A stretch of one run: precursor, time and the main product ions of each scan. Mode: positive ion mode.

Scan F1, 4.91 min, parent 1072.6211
303.1699 ... 253 | 355.1961 ... 303 | 388.2216 ... 1000 | 389.2249 ... 278 | 427.2323 ... 346 | 440.2514 ... 362 | 512.2847 ... 550 | 583.3248 ... 326 | 668.3773 ... 260 | 738.4167 ... 238

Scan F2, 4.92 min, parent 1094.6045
342.1767 ... 21 | 427.2321 ... 49 | 512.2941 ... 20 | 583.3200 ... 19 | 622.0339 ... 22 | 632.3419 ... 18 | 668.3783 ... 24 | 1091.6249 ... 50 | 1092.6704 ... 139 | 1094.6053 ... 1000

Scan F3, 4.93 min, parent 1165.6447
374.2035 ... 119 | 413.2203 ... 133 | 427.2362 ... 81 | 512.2928 ... 165 | 513.2792 ... 79 | 583.3251 ... 78 | 622.0270 ... 121 | 1162.6173 ... 214 | 1163.6289 ... 202 | 1165.6517 ... 1000

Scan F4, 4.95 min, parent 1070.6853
400.2444 ... 504 | 485.2954 ... 1000 | 486.3008 ... 367 | 599.3387 ... 379 | 698.4120 ... 485 | 699.4141 ... 183 | 783.4664 ... 550 | 784.4642 ... 198 | 840.4890 ... 359 | 953.5755 ... 236

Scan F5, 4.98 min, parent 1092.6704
184.0773 ... 122 | 229.1514 ... 102 | 312.1294 ... 99 | 387.1231 ... 98 | 427.2285 ... 329 | 428.2384 ... 96 | 512.2878 ... 291 | 574.2967 ... 100 | 622.0377 ... 148 | 1092.6669 ... 1000

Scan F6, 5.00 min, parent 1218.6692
427.2288 ... 57 | 486.2276 ... 29 | 512.2946 ... 29 | 534.3079 ... 32 | 574.3176 ... 29 | 668.3649 ... 24 | 669.3679 ... 28 | 753.4268 ... 25 | 1165.6053 ... 33 | 1218.6722 ... 1000

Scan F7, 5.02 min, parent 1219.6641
427.2379 ... 130 | 428.2368 ... 63 | 513.2882 ... 57 | 703.3090 ... 57 | 1165.6337 ... 59 | 1202.0896 ... 57 | 1215.6622 ... 167 | 1216.6672 ... 165 | 1217.6555 ... 118 | 1219.6727 ... 1000

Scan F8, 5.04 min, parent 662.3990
197.1299 ... 289 | 199.1093 ... 471 | 270.1451 ... 438 | 282.1805 ... 818 | 339.1639 ... 1000 | 357.1761 ... 367 | 395.2629 ... 225 | 452.2485 ... 819 | 470.2604 ... 287 | 555.3140 ... 337

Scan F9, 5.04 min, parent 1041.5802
268.1656 ... 243 | 289.1557 ... 285 | 339.2002 ... 171 | 374.2064 ... 1000 | 375.2097 ... 212 | 424.2531 ... 168 | 427.2324 ... 323 | 471.2584 ... 224 | 512.2834 ... 443 | 583.3218 ... 329

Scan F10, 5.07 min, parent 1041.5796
245.1288 ... 153 | 268.1654 ... 277 | 289.1480 ... 237 | 374.2068 ... 1000 | 375.2086 ... 298 | 471.2565 ... 335 | 512.2863 ... 343 | 513.2874 ... 163 | 583.3230 ... 312 | 668.3691 ... 188

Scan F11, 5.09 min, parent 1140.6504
268.1651 ... 174 | 303.1714 ... 222 | 388.2223 ... 1000 | 389.2249 ... 291 | 427.2343 ... 396 | 440.2493 ... 220 | 512.2838 ... 597 | 583.3210 ... 208 | 632.3414 ... 182 | 738.4207 ... 172

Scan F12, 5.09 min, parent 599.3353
175.0889 ... 1000 | 245.1287 ... 406 | 268.1648 ... 538 | 303.1698 ... 304 | 339.1984 ... 304 | 342.1805 ... 380 | 358.1745 ... 685 | 427.2340 ... 592 | 512.2842 ... 282 | 583.3258 ... 293

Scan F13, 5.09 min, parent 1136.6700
268.1665 ... 397 | 355.1988 ... 435 | 388.2233 ... 1000 | 427.2367 ... 456 | 440.2486 ... 526 | 512.2853 ... 568 | 583.3229 ... 378 | 632.3475 ... 404 | 653.3599 ... 660 | 738.4150 ... 851

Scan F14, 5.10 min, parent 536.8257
152.0762 ... 495 | 212.1653 ... 625 | 265.1578 ... 200 | 269.1856 ... 1000 | 270.1883 ... 174 | 299.1688 ... 205 | 322.1789 ... 234 | 340.2574 ... 224 | 356.1901 ... 241 | 368.2534 ... 382

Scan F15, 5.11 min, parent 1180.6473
424.2511 ... 30 | 427.2351 ... 106 | 428.2331 ... 33 | 512.2841 ... 77 | 583.3188 ... 33 | 584.3280 ... 27 | 668.3771 ... 47 | 1176.6464 ... 40 | 1177.6439 ... 49 | 1180.6465 ... 1000

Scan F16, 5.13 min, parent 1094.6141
159.0939 ... 141 | 342.1803 ... 339 | 424.2511 ... 114 | 427.2329 ... 1000 | 428.2361 ... 299 | 512.2861 ... 328 | 513.2877 ... 124 | 583.3220 ... 256 | 668.3752 ... 241 | 1094.6235 ... 184

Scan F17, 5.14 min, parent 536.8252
104.1112 ... 152 | 152.0774 ... 113 | 184.0747 ... 1000 | 212.1654 ... 255 | 265.1634 ... 91 | 269.1852 ... 399 | 340.2614 ... 123 | 368.2528 ... 136 | 520.3377 ... 363 | 521.3439 ... 103

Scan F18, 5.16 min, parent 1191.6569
1133.6113 ... 40 | 1134.6217 ... 36 | 1189.6437 ... 1000 | 1191.6516 ... 268

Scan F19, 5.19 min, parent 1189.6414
351.2169 ... 13 | 376.2599 ... 29 | 398.2405 ... 28 | 399.2492 ... 11 | 404.7361 ... 12 | 434.3106 ... 12 | 435.3148 ... 11 | 435.3427 ... 12 | 437.3197 ... 10 | 1189.6437 ... 1000

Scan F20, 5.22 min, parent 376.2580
208.1453 ... 50 | 209.1287 ... 211 | 218.1293 ... 90 | 275.1752 ... 110 | 292.2010 ... 304 | 293.1869 ... 170 | 302.1850 ... 358 | 303.1887 ... 53 | 358.2466 ... 32 | 376.2576 ... 1000

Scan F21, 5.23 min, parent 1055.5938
268.1646 ... 191 | 303.1706 ... 254 | 388.2220 ... 1000 | 389.2251 ... 240 | 424.2540 ... 137 | 427.2321 ... 324 | 485.2741 ... 217 | 512.2849 ... 428 | 583.3227 ... 273 | 668.3752 ... 210

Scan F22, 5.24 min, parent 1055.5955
268.1667 ... 193 | 303.1701 ... 281 | 388.2217 ... 1000 | 389.2252 ... 219 | 424.2544 ... 178 | 427.2335 ... 383 | 485.2730 ... 213 | 512.2861 ... 474 | 583.3192 ... 254 | 668.3781 ... 183

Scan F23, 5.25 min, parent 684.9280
216.1612 ... 481 | 244.1553 ... 701 | 283.1646 ... 220 | 299.1713 ... 355 | 301.1764 ... 592 | 400.2438 ... 1000 | 401.2467 ... 327 | 469.2781 ... 263 | 485.2957 ... 582 | 486.2940 ... 209

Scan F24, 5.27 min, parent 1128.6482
374.2059 ... 1000 | 427.2322 ... 367 | 471.2586 ... 241 | 512.2852 ... 691 | 583.3233 ... 313 | 618.3285 ... 352 | 668.3759 ... 306 | 755.4448 ... 236 | 885.4891 ... 233 | 1041.5806 ... 235

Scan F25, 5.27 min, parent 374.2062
103.0601 ... 63 | 114.0960 ... 105 | 120.0845 ... 1000 | 121.0887 ... 95 | 209.1318 ... 183 | 218.1284 ... 54 | 275.1725 ... 63 | 292.1996 ... 224 | 293.1867 ... 93 | 302.1847 ... 211

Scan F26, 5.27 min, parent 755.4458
183.1144 ... 364 | 245.1290 ... 676 | 268.1648 ... 1000 | 339.2027 ... 565 | 342.1820 ... 397 | 427.2325 ... 835 | 512.2846 ... 572 | 583.3242 ... 643 | 583.8003 ... 773 | 584.3070 ... 538

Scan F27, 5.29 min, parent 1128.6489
374.2065 ... 1000 | 375.2095 ... 225 | 427.2333 ... 342 | 471.2584 ... 240 | 511.3231 ... 172 | 512.2875 ... 623 | 513.2894 ... 179 | 583.3243 ... 270 | 618.3300 ... 303 | 668.3787 ... 245

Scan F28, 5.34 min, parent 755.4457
183.1145 ... 338 | 245.1289 ... 666 | 268.1654 ... 1000 | 339.2014 ... 677 | 342.1808 ... 468 | 424.2540 ... 309 | 427.2332 ... 873 | 512.2862 ... 568 | 583.3238 ... 638 | 755.4465 ... 316

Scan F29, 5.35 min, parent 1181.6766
342.1805 ... 228 | 427.2332 ... 1000 | 428.2357 ... 269 | 511.3225 ... 139 | 512.2862 ... 443 | 513.2880 ... 134 | 583.3235 ... 220 | 668.3778 ... 250 | 671.3549 ... 149 | 755.4457 ... 202

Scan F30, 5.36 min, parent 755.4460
183.1146 ... 314 | 217.1342 ... 254 | 245.1283 ... 709 | 268.1653 ... 1000 | 339.2010 ... 598 | 342.1797 ... 314 | 424.2524 ... 256 | 427.2328 ... 810 | 512.2852 ... 532 | 583.3226 ... 625

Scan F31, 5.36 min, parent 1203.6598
427.2328 ... 9 | 437.1949 ... 8 | 512.2727 ... 10 | 583.3307 ... 9 | 610.3032 ... 10 | 610.8210 ... 15 | 778.4419 ... 9 | 919.9150 ... 8 | 1201.6587 ... 7 | 1203.6583 ... 1000

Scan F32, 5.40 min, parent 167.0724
95.0551 ... 568 | 103.0569 ... 55 | 111.0509 ... 154 | 121.0328 ... 1000 | 122.0367 ... 72 | 123.0472 ... 419 | 123.0876 ... 65 | 124.0498 ... 58 | 149.0659 ... 81 | 151.0794 ... 237

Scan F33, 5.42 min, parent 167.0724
95.0548 ... 221 | 96.0541 ... 57 | 103.0630 ... 43 | 121.0329 ... 1000 | 122.0358 ... 124 | 123.0486 ... 199 | 139.0403 ... 50 | 150.0708 ... 44 | 151.0583 ... 39 | 151.0785 ... 101

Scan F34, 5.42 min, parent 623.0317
331.9546 ... 112 | 393.9699 ... 202 | 413.9766 ... 125 | 415.9742 ... 122 | 455.9865 ... 170 | 475.9933 ... 211 | 477.9899 ... 352 | 540.0056 ... 948 | 558.0162 ... 323 | 623.0325 ... 1000

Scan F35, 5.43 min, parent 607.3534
120.0855 ... 1000 | 245.1261 ... 353 | 268.1662 ... 719 | 289.1537 ... 717 | 339.2007 ... 244 | 342.1804 ... 212 | 374.2054 ... 303 | 427.2324 ... 499 | 512.2889 ... 439 | 583.3314 ... 418

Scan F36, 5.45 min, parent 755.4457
183.1143 ... 370 | 245.1291 ... 634 | 268.1659 ... 1000 | 339.2023 ... 683 | 342.1808 ... 402 | 427.2321 ... 817 | 512.2852 ... 539 | 583.3228 ... 650 | 668.3773 ... 246 | 755.4449 ... 245

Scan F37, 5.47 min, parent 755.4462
183.1145 ... 423 | 217.1354 ... 258 | 245.1299 ... 577 | 268.1656 ... 1000 | 339.2031 ... 626 | 342.1823 ... 383 | 424.2552 ... 352 | 427.2342 ... 775 | 512.2881 ... 506 | 583.3226 ... 500

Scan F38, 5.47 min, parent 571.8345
120.0849 ... 1000 | 183.1143 ... 335 | 217.1341 ... 206 | 245.1288 ... 604 | 268.1648 ... 854 | 303.1693 ... 749 | 339.2021 ... 481 | 342.1804 ... 339 | 427.2318 ... 637 | 512.2852 ... 384

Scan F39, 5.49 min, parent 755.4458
183.1151 ... 351 | 245.1283 ... 455 | 268.1637 ... 949 | 339.2009 ... 696 | 342.1808 ... 348 | 424.2519 ... 401 | 427.2331 ... 1000 | 437.1940 ... 404 | 512.2894 ... 713 | 583.3162 ... 382

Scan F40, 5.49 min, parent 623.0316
331.9539 ... 131 | 393.9701 ... 212 | 413.9781 ... 127 | 455.9860 ... 182 | 475.9931 ... 219 | 477.9888 ... 370 | 540.0068 ... 922 | 541.0102 ... 118 | 558.0162 ... 320 | 623.0338 ... 1000

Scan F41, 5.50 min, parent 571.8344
120.0850 ... 1000 | 183.1139 ... 382 | 217.1325 ... 233 | 245.1293 ... 597 | 268.1637 ... 751 | 303.1693 ... 624 | 339.2016 ... 381 | 342.1788 ... 326 | 427.2318 ... 508 | 512.2836 ... 291

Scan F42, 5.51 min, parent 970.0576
318.3013 ... 292 | 355.1978 ... 361 | 440.2498 ... 805 | 653.3624 ... 415 | 738.4186 ... 616 | 739.4233 ... 304 | 768.5016 ... 612 | 803.4396 ... 1000 | 804.4369 ... 392 | 851.4976 ... 276

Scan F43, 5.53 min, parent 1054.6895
384.2467 ... 454 | 469.3005 ... 1000 | 470.3032 ... 288 | 583.3457 ... 467 | 682.4122 ... 513 | 683.4161 ... 242 | 767.4671 ... 575 | 768.4684 ... 261 | 824.4885 ... 288 | 937.5758 ... 200

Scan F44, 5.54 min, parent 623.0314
331.9535 ... 103 | 393.9701 ... 200 | 413.9762 ... 134 | 415.9704 ... 133 | 455.9857 ... 176 | 475.9923 ... 225 | 477.9889 ... 354 | 540.0056 ... 921 | 558.0162 ... 338 | 623.0311 ... 1000

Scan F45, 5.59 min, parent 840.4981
245.1288 ... 443 | 268.1647 ... 969 | 339.2018 ... 530 | 424.2532 ... 432 | 427.2327 ... 671 | 512.2838 ... 742 | 583.3232 ... 1000 | 584.3266 ... 393 | 668.3779 ... 727 | 753.4293 ... 303

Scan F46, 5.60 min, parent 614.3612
120.0854 ... 1000 | 245.1284 ... 347 | 268.1658 ... 584 | 303.1694 ... 835 | 339.2022 ... 368 | 388.2221 ... 223 | 424.2540 ... 232 | 427.2320 ... 472 | 512.2858 ... 429 | 583.3220 ... 610

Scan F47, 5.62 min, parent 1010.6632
354.2386 ... 607 | 368.2543 ... 448 | 439.2899 ... 1000 | 440.2939 ... 243 | 453.3056 ... 545 | 553.3344 ... 518 | 567.3480 ... 255 | 652.4022 ... 494 | 666.4175 ... 230 | 737.4548 ... 513

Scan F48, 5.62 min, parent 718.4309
169.1359 ... 176 | 197.1295 ... 257 | 199.1097 ... 149 | 270.1436 ... 387 | 300.1918 ... 1000 | 301.1937 ... 172 | 355.1960 ... 729 | 440.2473 ... 555 | 441.2508 ... 152 | 653.3613 ... 222

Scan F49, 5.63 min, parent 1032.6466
270.1507 ... 21 | 355.1987 ... 19 | 453.3032 ... 34 | 667.4257 ... 16 | 738.4508 ... 26 | 1015.6403 ... 51 | 1016.6559 ... 52 | 1030.6232 ... 16 | 1030.6848 ... 24 | 1032.6510 ... 1000

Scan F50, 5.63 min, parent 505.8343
118.1256 ... 352 | 129.1082 ... 221 | 198.1510 ... 320 | 212.1652 ... 1000 | 214.1188 ... 287 | 269.1866 ... 826 | 271.1772 ... 327 | 299.1685 ... 348 | 354.2362 ... 318 | 368.2520 ... 298

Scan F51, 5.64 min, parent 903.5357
275.1348 ... 144 | 282.1817 ... 203 | 355.1969 ... 247 | 440.2496 ... 413 | 441.2534 ... 106 | 653.3609 ... 236 | 669.3928 ... 1000 | 670.3984 ... 358 | 738.4155 ... 315 | 739.4161 ... 114

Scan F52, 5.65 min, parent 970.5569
355.1961 ... 444 | 375.2252 ... 236 | 440.2510 ... 642 | 441.2503 ... 182 | 653.3640 ... 430 | 654.3692 ... 191 | 738.4139 ... 587 | 739.4215 ... 177 | 769.4832 ... 1000 | 770.4844 ... 356

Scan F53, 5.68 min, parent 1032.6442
368.2529 ... 25 | 453.3039 ... 57 | 454.3052 ... 21 | 567.3464 ... 40 | 666.4169 ... 28 | 751.4691 ... 29 | 808.4934 ... 19 | 1015.6535 ... 41 | 1016.6569 ... 20 | 1032.6432 ... 1000

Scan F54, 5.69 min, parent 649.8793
120.0847 ... 1000 | 245.1286 ... 223 | 268.1656 ... 385 | 289.1539 ... 865 | 339.1985 ... 227 | 374.2044 ... 473 | 424.2544 ... 220 | 427.2335 ... 372 | 512.2854 ... 370 | 583.3217 ... 578

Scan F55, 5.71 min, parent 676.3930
159.0942 ... 1000 | 187.0877 ... 216 | 268.1654 ... 163 | 342.1807 ... 841 | 343.1842 ... 191 | 427.2328 ... 501 | 512.2858 ... 255 | 583.3247 ... 347 | 668.3774 ... 359 | 669.3815 ... 144

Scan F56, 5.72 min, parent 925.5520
268.1644 ... 531 | 427.2346 ... 478 | 512.2850 ... 719 | 583.3248 ... 920 | 584.3301 ... 346 | 668.3745 ... 1000 | 669.3768 ... 435 | 753.4301 ... 810 | 754.4336 ... 409 | 838.4780 ... 415

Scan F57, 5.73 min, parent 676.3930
159.0940 ... 1000 | 187.0874 ... 194 | 268.1653 ... 144 | 342.1798 ... 820 | 343.1828 ... 184 | 427.2337 ... 537 | 512.2847 ... 225 | 583.3234 ... 332 | 584.3265 ... 130 | 668.3758 ... 346

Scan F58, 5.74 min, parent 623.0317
393.9688 ... 179 | 413.9760 ... 123 | 415.9724 ... 133 | 455.9860 ... 196 | 475.9917 ... 211 | 477.9883 ... 377 | 540.0051 ... 1000 | 541.0079 ... 132 | 558.0150 ... 324 | 623.0314 ... 977

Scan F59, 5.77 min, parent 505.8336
184.1366 ... 782 | 212.1620 ... 545 | 241.1533 ... 1000 | 269.1836 ... 627 | 271.1406 ... 494 | 271.1737 ... 386 | 299.1650 ... 433 | 340.2234 ... 651 | 367.2337 ... 317 | 368.2552 ... 341

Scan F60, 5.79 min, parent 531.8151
282.1444 ... 36 | 331.6791 ... 29 | 354.1906 ... 29 | 374.2056 ... 50 | 459.2568 ... 34 | 513.8016 ... 47 | 522.8078 ... 239 | 523.3104 ... 155 | 523.8123 ... 38 | 531.8128 ... 1000

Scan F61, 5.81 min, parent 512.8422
118.1264 ... 376 | 198.1501 ... 546 | 212.1651 ... 695 | 255.1702 ... 469 | 269.1859 ... 1000 | 271.1403 ... 356 | 299.1706 ... 449 | 326.2424 ... 474 | 354.2362 ... 605 | 368.2512 ... 355

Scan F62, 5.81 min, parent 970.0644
355.1967 ... 370 | 374.2397 ... 134 | 440.2497 ... 541 | 441.2515 ... 163 | 653.3642 ... 326 | 654.3660 ... 111 | 738.4176 ... 321 | 768.5004 ... 1000 | 769.5020 ... 492 | 770.5084 ... 125

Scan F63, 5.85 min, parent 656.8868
120.0846 ... 795 | 268.1660 ... 336 | 303.1699 ... 1000 | 339.2017 ... 207 | 388.2225 ... 487 | 424.2539 ... 233 | 427.2333 ... 358 | 512.2858 ... 426 | 583.3234 ... 617 | 584.3260 ... 204

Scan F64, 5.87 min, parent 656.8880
120.0845 ... 880 | 268.1665 ... 338 | 303.1703 ... 1000 | 354.2381 ... 376 | 388.2224 ... 501 | 424.2552 ... 244 | 427.2324 ... 469 | 512.2842 ... 453 | 583.3242 ... 615 | 584.3259 ... 275

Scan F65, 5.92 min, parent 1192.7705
368.2534 ... 198 | 453.3070 ... 589 | 567.3491 ... 298 | 666.4176 ... 505 | 667.4222 ... 198 | 751.4708 ... 1000 | 752.4755 ... 452 | 865.5156 ... 180 | 964.5855 ... 323 | 965.5882 ... 212

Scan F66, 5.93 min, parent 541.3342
147.0792 ... 239 | 169.1355 ... 563 | 170.1383 ... 80 | 171.1526 ... 80 | 197.1294 ... 960 | 198.1334 ... 113 | 260.1595 ... 98 | 282.1806 ... 1000 | 283.1831 ... 117 | 541.3302 ... 112

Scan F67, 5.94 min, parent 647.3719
169.1345 ... 145 | 197.1306 ... 255 | 199.1092 ... 415 | 270.1452 ... 818 | 282.1812 ... 740 | 283.1838 ... 152 | 355.1966 ... 1000 | 356.1996 ... 216 | 395.2649 ... 211 | 440.2497 ... 445

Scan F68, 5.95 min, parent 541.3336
147.0782 ... 194 | 169.1334 ... 512 | 171.1492 ... 100 | 197.1289 ... 1000 | 260.1603 ... 154 | 282.1803 ... 847 | 283.1859 ... 129 | 529.8376 ... 74 | 538.8165 ... 81 | 539.3243 ... 85

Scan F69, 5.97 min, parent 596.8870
212.1654 ... 557 | 229.1915 ... 260 | 269.1858 ... 1000 | 270.1898 ... 200 | 299.1718 ... 324 | 340.2582 ... 374 | 368.2528 ... 841 | 369.2553 ... 198 | 453.3066 ... 331 | 512.2844 ... 208

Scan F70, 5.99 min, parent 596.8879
212.1657 ... 582 | 214.1190 ... 185 | 229.1919 ... 212 | 269.1858 ... 1000 | 270.1890 ... 151 | 299.1717 ... 317 | 340.2596 ... 342 | 368.2539 ... 749 | 453.3047 ... 328 | 512.2827 ... 179

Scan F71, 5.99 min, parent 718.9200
159.0936 ... 994 | 187.0887 ... 194 | 342.1797 ... 1000 | 343.1830 ... 232 | 427.2331 ... 588 | 428.2340 ... 160 | 512.2864 ... 159 | 583.3220 ... 219 | 668.3757 ... 316 | 669.3787 ... 142

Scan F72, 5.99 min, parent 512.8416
118.1266 ... 143 | 170.1565 ... 225 | 198.1500 ... 715 | 255.1709 ... 1000 | 256.1734 ... 157 | 299.1717 ... 306 | 326.2423 ... 295 | 354.2384 ... 549 | 356.1920 ... 240 | 439.2903 ... 169

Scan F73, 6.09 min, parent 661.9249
255.1707 ... 293 | 269.1858 ... 322 | 299.1705 ... 366 | 326.2430 ... 447 | 354.2382 ... 1000 | 355.2402 ... 242 | 356.1919 ... 287 | 439.2908 ... 670 | 441.2810 ... 209 | 469.2741 ... 294

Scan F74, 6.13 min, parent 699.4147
120.0847 ... 561 | 303.1700 ... 1000 | 304.1725 ... 201 | 388.2226 ... 609 | 389.2246 ... 162 | 427.2338 ... 164 | 512.2880 ... 211 | 583.3242 ... 322 | 668.3771 ... 433 | 669.3801 ... 174

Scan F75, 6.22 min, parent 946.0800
341.1812 ... 180 | 426.2345 ... 323 | 639.3456 ... 261 | 724.4010 ... 348 | 725.4019 ... 139 | 754.4816 ... 247 | 755.4808 ... 138 | 768.4993 ... 1000 | 769.4972 ... 502 | 770.5032 ... 145

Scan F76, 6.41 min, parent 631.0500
169.1363 ... 246 | 197.1297 ... 411 | 199.1087 ... 872 | 270.1451 ... 1000 | 282.1808 ... 902 | 299.1706 ... 457 | 341.1810 ... 718 | 355.1957 ... 555 | 384.2242 ... 240 | 426.2338 ... 462

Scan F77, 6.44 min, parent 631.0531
197.1294 ... 284 | 199.1093 ... 716 | 270.1442 ... 1000 | 282.1809 ... 706 | 299.1711 ... 209 | 341.1808 ... 292 | 355.1971 ... 541 | 370.2078 ... 184 | 395.2607 ... 182 | 426.2357 ... 184

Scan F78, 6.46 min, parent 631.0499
197.1296 ... 249 | 199.1090 ... 607 | 242.1507 ... 147 | 270.1446 ... 1000 | 271.1475 ... 143 | 282.1806 ... 688 | 355.1964 ... 736 | 356.1999 ... 163 | 370.2071 ... 182 | 395.2646 ... 188

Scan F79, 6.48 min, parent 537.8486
118.1281 ... 478 | 129.1060 ... 241 | 198.1858 ... 614 | 212.1665 ... 682 | 226.1806 ... 1000 | 269.1851 ... 416 | 283.2018 ... 434 | 299.1743 ... 149 | 354.2719 ... 224 | 382.2697 ... 453

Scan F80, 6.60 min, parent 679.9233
118.1270 ... 175 | 184.1709 ... 117 | 212.1649 ... 397 | 269.1859 ... 745 | 340.2582 ... 360 | 368.2526 ... 1000 | 369.2570 ... 208 | 453.3055 ... 628 | 454.3078 ... 165 | 608.3751 ... 158

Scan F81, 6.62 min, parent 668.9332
212.1660 ... 361 | 269.1862 ... 840 | 299.1719 ... 287 | 340.2594 ... 373 | 356.1935 ... 188 | 368.2545 ... 1000 | 369.2560 ... 210 | 453.3072 ... 604 | 469.2774 ... 214 | 597.3328 ... 178

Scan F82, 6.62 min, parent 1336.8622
453.3046 ... 278 | 567.3468 ... 183 | 666.4171 ... 304 | 751.4714 ... 1000 | 752.4720 ... 369 | 964.5852 ... 269 | 1049.6366 ... 515 | 1050.6415 ... 351 | 1219.7424 ... 368 | 1220.7477 ... 252

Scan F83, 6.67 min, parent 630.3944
197.1298 ... 262 | 199.1089 ... 567 | 270.1444 ... 906 | 282.1814 ... 684 | 285.1554 ... 163 | 355.1964 ... 1000 | 356.2010 ... 188 | 370.2080 ... 153 | 395.2638 ... 212 | 440.2493 ... 385

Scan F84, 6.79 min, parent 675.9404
226.1796 ... 594 | 269.1859 ... 302 | 283.2016 ... 1000 | 299.1701 ... 357 | 354.2731 ... 255 | 368.2531 ... 385 | 382.2689 ... 911 | 453.3056 ... 253 | 467.3210 ... 603 | 512.2814 ... 249

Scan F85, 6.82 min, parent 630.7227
197.1300 ... 300 | 199.1089 ... 634 | 270.1450 ... 1000 | 282.1810 ... 764 | 299.1715 ... 277 | 355.1964 ... 896 | 356.1989 ... 152 | 384.2231 ... 166 | 395.2637 ... 202 | 440.2489 ... 326

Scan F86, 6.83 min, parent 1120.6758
355.1963 ... 461 | 440.2495 ... 1000 | 441.2503 ... 284 | 568.3038 ... 189 | 653.3629 ... 548 | 654.3636 ... 208 | 738.4141 ... 859 | 739.4166 ... 332 | 851.5008 ... 191 | 922.5417 ... 159

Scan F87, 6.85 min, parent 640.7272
197.1294 ... 408 | 199.1088 ... 798 | 270.1442 ... 642 | 282.1810 ... 1000 | 284.1600 ... 969 | 299.1714 ... 477 | 355.1967 ... 700 | 369.2114 ... 749 | 395.2627 ... 308 | 454.2632 ... 343

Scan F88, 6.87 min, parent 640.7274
197.1293 ... 393 | 199.1090 ... 556 | 270.1456 ... 624 | 282.1808 ... 1000 | 284.1616 ... 233 | 299.1709 ... 248 | 355.1962 ... 633 | 369.2115 ... 187 | 395.2639 ... 323 | 440.2487 ... 251

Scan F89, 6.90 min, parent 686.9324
212.1654 ... 526 | 213.1701 ... 82 | 283.2006 ... 1000 | 284.2031 ... 180 | 354.2729 ... 156 | 382.2684 ... 864 | 383.2702 ... 224 | 467.3206 ... 454 | 468.3232 ... 166 | 608.3743 ... 149

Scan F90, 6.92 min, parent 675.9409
212.1652 ... 574 | 269.1852 ... 269 | 283.2007 ... 1000 | 284.2054 ... 237 | 299.1719 ... 351 | 368.2515 ... 298 | 382.2691 ... 880 | 383.2713 ... 277 | 467.3209 ... 530 | 469.2753 ... 316

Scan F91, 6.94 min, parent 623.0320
393.9693 ... 186 | 413.9760 ... 133 | 415.9719 ... 128 | 455.9866 ... 177 | 475.9922 ... 198 | 477.9883 ... 355 | 540.0054 ... 982 | 541.0060 ... 116 | 558.0155 ... 298 | 623.0326 ... 1000

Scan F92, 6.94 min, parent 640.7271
197.1295 ... 287 | 199.1093 ... 690 | 242.1486 ... 181 | 270.1446 ... 1000 | 282.1813 ... 917 | 299.1700 ... 280 | 355.1963 ... 856 | 356.2010 ... 210 | 395.2627 ... 192 | 440.2493 ... 306

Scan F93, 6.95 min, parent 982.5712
355.1945 ... 549 | 440.2514 ... 755 | 453.3015 ... 317 | 653.3661 ... 507 | 753.4530 ... 317 | 769.4766 ... 486 | 790.4753 ... 382 | 791.4680 ... 1000 | 792.4774 ... 396 | 982.5747 ... 620

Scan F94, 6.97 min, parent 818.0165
299.1722 ... 296 | 340.2572 ... 254 | 368.2542 ... 807 | 453.3051 ... 1000 | 454.3078 ... 252 | 469.2768 ... 261 | 567.3506 ... 279 | 597.3345 ... 257 | 666.4159 ... 260 | 751.4693 ... 366

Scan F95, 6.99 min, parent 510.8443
184.1691 ... 260 | 212.1668 ... 707 | 213.1956 ... 182 | 269.1869 ... 1000 | 270.2155 ... 583 | 299.1729 ... 277 | 340.2600 ... 284 | 356.1912 ... 207 | 368.2505 ... 236 | 508.5842 ... 241

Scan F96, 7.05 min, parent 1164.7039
270.1458 ... 136 | 355.1978 ... 609 | 356.2028 ... 142 | 468.2816 ... 542 | 596.3419 ... 176 | 681.3939 ... 685 | 682.3989 ... 273 | 766.4462 ... 1000 | 767.4501 ... 437 | 879.5352 ... 275

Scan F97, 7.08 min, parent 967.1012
355.1967 ... 396 | 440.2499 ... 467 | 653.3638 ... 313 | 738.4144 ... 373 | 766.4473 ... 271 | 768.4984 ... 877 | 769.4957 ... 625 | 783.4985 ... 289 | 791.4658 ... 1000 | 792.4684 ... 469

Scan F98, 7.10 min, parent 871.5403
313.1618 ... 71 | 395.2398 ... 193 | 499.2892 ... 232 | 500.2891 ... 58 | 581.3668 ... 172 | 582.3712 ... 60 | 685.4158 ... 108 | 686.4166 ... 34 | 767.4952 ... 61 | 871.5427 ... 1000

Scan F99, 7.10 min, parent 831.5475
109.1062 ... 577 | 127.1159 ... 1000 | 133.1053 ... 354 | 151.1148 ... 698 | 169.1244 ... 691 | 184.0739 ... 156 | 187.1345 ... 721 | 827.5160 ... 237 | 828.5203 ... 246 | 829.5264 ... 142

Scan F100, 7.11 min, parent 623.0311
212.1652 ... 233 | 269.1859 ... 329 | 368.2540 ... 144 | 393.9700 ... 194 | 455.9856 ... 195 | 475.9922 ... 207 | 477.9874 ... 362 | 540.0056 ... 967 | 558.0158 ... 305 | 623.0318 ... 1000

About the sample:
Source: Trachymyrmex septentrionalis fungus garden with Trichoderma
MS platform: impact
Study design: Extracts of Trachymyrmex septentrionalis fungus garden and ants (adults, and treated groups) colonized or treated with three Trichoderma strains, compared with PBS control. The design aims to profile metabolites produced by Trichoderma in fungus gardens.
Sample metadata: material: fungus garden; treatment: Trichoderma sp. JKS1879; extract: dichloromethane-methanol 2:1
Project: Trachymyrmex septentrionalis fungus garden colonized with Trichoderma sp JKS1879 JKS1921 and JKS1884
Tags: Fungus garden, Trichoderma
